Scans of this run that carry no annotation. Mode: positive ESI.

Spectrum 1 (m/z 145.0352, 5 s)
62.9295 -> 6; 84.9599 -> 51; 85.9632 -> 2; 97.0076 -> 6; 102.9704 -> 6; 103.9556 -> 3; 120.9809 -> 3; 121.9663 -> 41; 122.0193 -> 100; 126.9557 -> 3

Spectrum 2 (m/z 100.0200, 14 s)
56.0499 -> 3; 56.9653 -> 7; 58.9538 -> 28; 58.9983 -> 79; 59.9546 -> 3; 59.9990 -> 5; 77.0086 -> 59; 78.0093 -> 3; 82.0139 -> 100; 83.0145 -> 5; 84.0810 -> 3; 95.0190 -> 12

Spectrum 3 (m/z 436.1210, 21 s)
166.7916 -> 4; 225.0527 -> 4; 256.8871 -> 5; 436.1239 -> 100

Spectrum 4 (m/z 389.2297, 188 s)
70.9905 -> 6; 121.0653 -> 6; 121.8535 -> 5; 157.1351 -> 7; 205.8521 -> 6; 208.0978 -> 39; 227.1431 -> 11; 273.1505 -> 9; 353.2511 -> 9; 371.2592 -> 8; 389.2339 -> 100

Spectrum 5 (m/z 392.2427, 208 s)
60.0449 -> 7; 72.0450 -> 7; 100.0394 -> 31; 107.0859 -> 8; 119.0857 -> 33; 120.0807 -> 7; 133.1012 -> 8; 145.1011 -> 34; 147.1166 -> 15; 171.1169 -> 20; 195.1174 -> 8; 225.1644 -> 7; 248.1656 -> 7; 251.1796 -> 100; 252.1827 -> 13; 253.1952 -> 34; 268.2058 -> 23; 269.1899 -> 7; 286.2162 -> 30; 297.1832 -> 29; 310.2160 -> 73; 312.2322 -> 16; 314.2106 -> 28; 328.2274 -> 69; 332.2219 -> 8; 346.2381 -> 8; 356.2229 -> 70; 374.2353 -> 53

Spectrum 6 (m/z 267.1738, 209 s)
100.0887 -> 5; 131.0116 -> 5; 207.1169 -> 23; 208.0983 -> 6; 211.1114 -> 5; 234.1409 -> 8; 249.1650 -> 39; 267.1762 -> 100

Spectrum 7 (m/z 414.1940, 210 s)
58.9200 -> 2; 69.0704 -> 2; 95.0854 -> 3; 105.0701 -> 3; 107.0858 -> 3; 109.1015 -> 3; 119.0863 -> 3; 135.1177 -> 3; 152.9041 -> 3; 164.9188 -> 3; 229.1593 -> 6; 243.1190 -> 3; 247.1703 -> 3; 261.1324 -> 3; 279.1425 -> 3; 315.1966 -> 6; 316.1992 -> 3; 325.1468 -> 100; 326.1501 -> 4; 351.1622 -> 4; 397.1684 -> 11; 414.1937 -> 30

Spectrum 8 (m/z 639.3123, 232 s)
212.0661 -> 61; 224.0661 -> 81; 337.1516 -> 6; 345.1552 -> 100; 346.1589 -> 11; 389.1452 -> 45; 390.1496 -> 3; 470.2393 -> 15; 514.2300 -> 36; 515.2307 -> 6; 639.3152 -> 8

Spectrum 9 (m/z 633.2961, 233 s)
54.0211 -> 4; 65.0417 -> 4; 91.9127 -> 5; 322.6783 -> 4; 360.3411 -> 5; 383.1282 -> 100; 384.1316 -> 8; 401.1378 -> 45; 508.2157 -> 41; 633.2941 -> 9

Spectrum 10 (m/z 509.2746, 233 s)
108.0809 -> 2; 126.0917 -> 3; 144.0809 -> 32; 168.1020 -> 14; 180.1021 -> 100; 181.1054 -> 6; 217.0973 -> 11; 293.1857 -> 6; 305.1848 -> 4

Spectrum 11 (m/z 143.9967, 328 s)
56.9653 -> 11; 60.9583 -> 4; 62.9296 -> 11; 70.0129 -> 13; 79.0181 -> 78; 84.9598 -> 86; 88.0232 -> 31; 97.0079 -> 3; 102.9704 -> 14; 103.9560 -> 8; 120.0239 -> 10; 120.9654 -> 2; 120.9813 -> 3; 121.9662 -> 100; 122.0195 -> 33; 128.0623 -> 2

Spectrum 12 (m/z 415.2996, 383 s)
64.9778 -> 9; 90.9765 -> 11; 91.9114 -> 7; 109.1012 -> 6; 115.0366 -> 34; 165.0918 -> 8; 220.9345 -> 6; 265.8400 -> 5; 359.6501 -> 6; 415.3031 -> 100

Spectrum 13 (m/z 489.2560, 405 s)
67.0213 -> 3; 90.9765 -> 25; 91.9122 -> 6; 107.9620 -> 3; 203.2171 -> 4; 421.2693 -> 100; 422.2756 -> 8; 489.2548 -> 14

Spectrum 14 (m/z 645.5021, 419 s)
54.9955 -> 3; 91.9158 -> 3; 345.1808 -> 100; 345.2380 -> 89; 346.1842 -> 15; 346.2404 -> 7; 363.1909 -> 18; 406.8228 -> 4; 524.8141 -> 4; 580.6250 -> 4

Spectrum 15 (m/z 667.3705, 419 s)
58.9778 -> 2; 154.1308 -> 3; 180.8264 -> 3; 345.1805 -> 78; 345.2380 -> 100; 346.1802 -> 5; 346.2437 -> 3; 363.1903 -> 18; 395.2234 -> 3

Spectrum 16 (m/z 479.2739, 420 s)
57.0708 -> 5; 91.9123 -> 6; 308.1170 -> 7; 414.1744 -> 43; 415.1759 -> 30; 479.2728 -> 100

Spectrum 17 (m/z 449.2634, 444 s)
83.1184 -> 4; 298.2180 -> 4; 299.1953 -> 27; 449.2643 -> 100

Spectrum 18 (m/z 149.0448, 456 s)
80.9482 -> 100; 93.0698 -> 66; 107.0855 -> 81; 121.0284 -> 69

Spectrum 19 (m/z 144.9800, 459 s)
62.9295 -> 18; 103.9556 -> 11; 121.9662 -> 100; 144.9822 -> 5

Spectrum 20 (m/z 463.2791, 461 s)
64.9778 -> 3; 73.1047 -> 3; 80.8887 -> 3; 91.9140 -> 4; 146.8808 -> 3; 175.8324 -> 3; 218.9521 -> 3; 227.9361 -> 4; 299.1965 -> 32; 300.2001 -> 4; 395.2793 -> 4; 463.2799 -> 100

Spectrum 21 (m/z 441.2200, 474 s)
81.0702 -> 8; 91.9132 -> 2; 95.0856 -> 3; 109.1013 -> 3; 123.1168 -> 3; 165.0912 -> 21; 191.1070 -> 2; 199.1131 -> 2; 307.1142 -> 8; 309.1297 -> 3; 400.1917 -> 16; 418.2043 -> 100; 419.2072 -> 12; 436.2139 -> 2; 441.2216 -> 3

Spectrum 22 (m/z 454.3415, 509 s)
172.0499 -> 14; 173.0547 -> 1; 213.0887 -> 4; 305.2816 -> 8; 306.2826 -> 1; 454.3421 -> 100

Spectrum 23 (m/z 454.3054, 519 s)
51.9399 -> 5; 238.2723 -> 9; 291.2301 -> 32; 454.3001 -> 100

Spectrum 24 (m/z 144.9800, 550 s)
62.9295 -> 20; 103.9556 -> 13; 121.9662 -> 100; 144.9822 -> 6

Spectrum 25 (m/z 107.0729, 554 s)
58.9530 -> 5; 63.0350 -> 6; 66.0342 -> 6; 104.1253 -> 7; 107.0732 -> 100

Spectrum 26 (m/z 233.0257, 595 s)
87.9770 -> 45; 104.0084 -> 100; 105.0040 -> 8; 147.0144 -> 12

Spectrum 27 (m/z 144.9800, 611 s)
62.9295 -> 18; 103.9557 -> 12; 121.9663 -> 100; 144.9824 -> 5

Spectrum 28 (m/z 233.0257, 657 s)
87.9770 -> 47; 104.0084 -> 100; 144.1113 -> 5; 147.0141 -> 32

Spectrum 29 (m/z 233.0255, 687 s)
74.9427 -> 6; 87.9772 -> 60; 104.0082 -> 100; 105.0042 -> 8; 147.0140 -> 25; 174.1274 -> 8; 227.2766 -> 6

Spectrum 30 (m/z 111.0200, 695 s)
65.0332 -> 49; 69.0452 -> 100; 70.0657 -> 50; 81.0610 -> 46; 84.9674 -> 45

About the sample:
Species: Rattus norvegicus
Mass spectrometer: Q Exactive
Study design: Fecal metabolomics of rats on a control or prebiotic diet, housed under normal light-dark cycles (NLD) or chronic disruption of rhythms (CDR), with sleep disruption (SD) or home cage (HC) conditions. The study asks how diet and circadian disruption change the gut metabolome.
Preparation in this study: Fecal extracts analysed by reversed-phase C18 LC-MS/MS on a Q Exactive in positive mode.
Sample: treatment: control diet; setting: normal light-dark cycle; material: feces
Dataset: ONR Primary - Rat - fecal
